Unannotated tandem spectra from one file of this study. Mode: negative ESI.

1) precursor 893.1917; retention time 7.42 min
mz = [202.0788, 893.1908];
intensity = [11, 100];

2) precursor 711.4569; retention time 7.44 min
mz = [711.4570];
intensity = [100];

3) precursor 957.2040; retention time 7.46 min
mz = [957.2042];
intensity = [100];

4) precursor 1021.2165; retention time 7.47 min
mz = [202.0788, 1021.2164];
intensity = [8, 100];

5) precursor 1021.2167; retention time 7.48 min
mz = [1021.2159];
intensity = [100];

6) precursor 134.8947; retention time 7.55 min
mz = [134.8666, 134.8949, 135.0424];
intensity = [2, 100, 1];

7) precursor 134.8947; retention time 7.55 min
mz = [134.8676, 134.8949, 135.0426];
intensity = [5, 100, 4];

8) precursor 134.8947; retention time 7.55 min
mz = [134.8659, 134.8949, 135.0426];
intensity = [6, 100, 5];

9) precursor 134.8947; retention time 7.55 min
mz = [132.9002, 134.8947];
intensity = [5, 100];

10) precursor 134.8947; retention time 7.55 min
mz = [134.8685, 134.8949, 135.0422];
intensity = [2, 100, 1];

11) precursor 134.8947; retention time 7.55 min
mz = [134.8660, 134.8949, 135.0425];
intensity = [5, 100, 4];

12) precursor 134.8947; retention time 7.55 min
mz = [134.8671, 134.8949, 135.0425];
intensity = [7, 100, 5];

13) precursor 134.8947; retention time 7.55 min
mz = [99.9258, 134.8948];
intensity = [4, 100];

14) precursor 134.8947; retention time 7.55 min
mz = [99.9259, 134.8949];
intensity = [4, 100];

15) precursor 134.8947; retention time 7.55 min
mz = [99.9258, 134.8948];
intensity = [5, 100];

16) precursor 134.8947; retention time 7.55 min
mz = [99.9257, 134.8948];
intensity = [4, 100];

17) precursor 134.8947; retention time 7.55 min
mz = [99.9259, 134.8949];
intensity = [4, 100];

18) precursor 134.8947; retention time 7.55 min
mz = [99.9258, 134.8949];
intensity = [4, 100];

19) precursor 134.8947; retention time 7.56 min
mz = [134.8684, 134.8948, 134.9218, 135.0425];
intensity = [2, 100, 1, 1];

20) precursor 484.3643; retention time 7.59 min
mz = [438.3590, 484.3648];
intensity = [100, 15];

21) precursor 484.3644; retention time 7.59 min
mz = [438.3589, 484.3642];
intensity = [100, 17];

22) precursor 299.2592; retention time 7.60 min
mz = [299.2592];
intensity = [100];

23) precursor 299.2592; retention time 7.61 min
mz = [59.0139, 299.2592];
intensity = [100, 64];

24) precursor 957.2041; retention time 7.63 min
mz = [80.0016, 89.0244, 101.9833, 104.0129, 112.9857, 112.9993, 115.0037, 115.9208, 116.9286, 120.0316, 126.9647, 134.8947, 144.9235, 145.9630, 146.9660, 172.9913, 202.0788, 203.0821, 216.0818, 217.0658, 484.3643, 501.3546, 694.4668, 695.4700, 716.5240, 717.5272, 718.5305, 742.5396, 744.5550, 745.5587, 750.5292, 776.5451, 779.5197, 804.5763];
intensity = [7, 5, 4, 3, 4, 4, 5, 19, 12, 9, 7, 10, 8, 23, 6, 3, 100, 18, 5, 4, 5, 8, 14, 5, 39, 17, 4, 3, 10, 4, 5, 5, 3, 6];

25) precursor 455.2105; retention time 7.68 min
mz = [100.9337, 115.9209, 116.9290, 172.9548, 202.0788, 407.1887, 455.2108];
intensity = [14, 100, 6, 12, 6, 3, 85];

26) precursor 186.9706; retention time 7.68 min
mz = [95.0139, 186.9707];
intensity = [59, 100];

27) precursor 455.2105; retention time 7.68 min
mz = [186.9706, 453.2158, 455.2106];
intensity = [23, 5, 100];

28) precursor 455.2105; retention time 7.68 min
mz = [100.9337, 115.9209, 116.9291, 172.9548, 202.0788, 455.2107];
intensity = [11, 100, 5, 11, 8, 77];

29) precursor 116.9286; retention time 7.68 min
mz = [114.9341, 116.9286];
intensity = [5, 100];

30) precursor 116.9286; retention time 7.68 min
mz = [73.0295, 89.0244, 99.9258, 116.9287];
intensity = [3, 2, 3, 100];

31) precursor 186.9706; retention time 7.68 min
mz = [95.0139, 186.9707];
intensity = [59, 100];

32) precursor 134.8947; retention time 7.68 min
mz = [132.9002, 134.8947];
intensity = [5, 100];

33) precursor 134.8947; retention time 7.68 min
mz = [134.8670, 134.8948, 134.9158, 134.9218, 134.9391, 135.0426];
intensity = [1, 100, 1, 1, 1, 1];

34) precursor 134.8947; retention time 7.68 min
mz = [134.8678, 134.8948, 135.0424];
intensity = [3, 100, 3];

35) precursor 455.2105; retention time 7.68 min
mz = [99.9257, 100.9337, 115.9208, 116.9291, 172.9547, 202.0788, 455.2105];
intensity = [4, 15, 100, 6, 6, 5, 9];

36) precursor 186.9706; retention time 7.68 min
mz = [95.0138, 186.9706];
intensity = [100, 41];

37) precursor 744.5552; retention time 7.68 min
mz = [744.5552];
intensity = [100];

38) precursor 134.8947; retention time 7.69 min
mz = [134.8683, 134.8949, 135.0423];
intensity = [2, 100, 1];

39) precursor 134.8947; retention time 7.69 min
mz = [134.8679, 134.8949, 135.0426];
intensity = [4, 100, 3];

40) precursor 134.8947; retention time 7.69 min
mz = [134.8680, 134.8949, 135.0425];
intensity = [3, 100, 3];
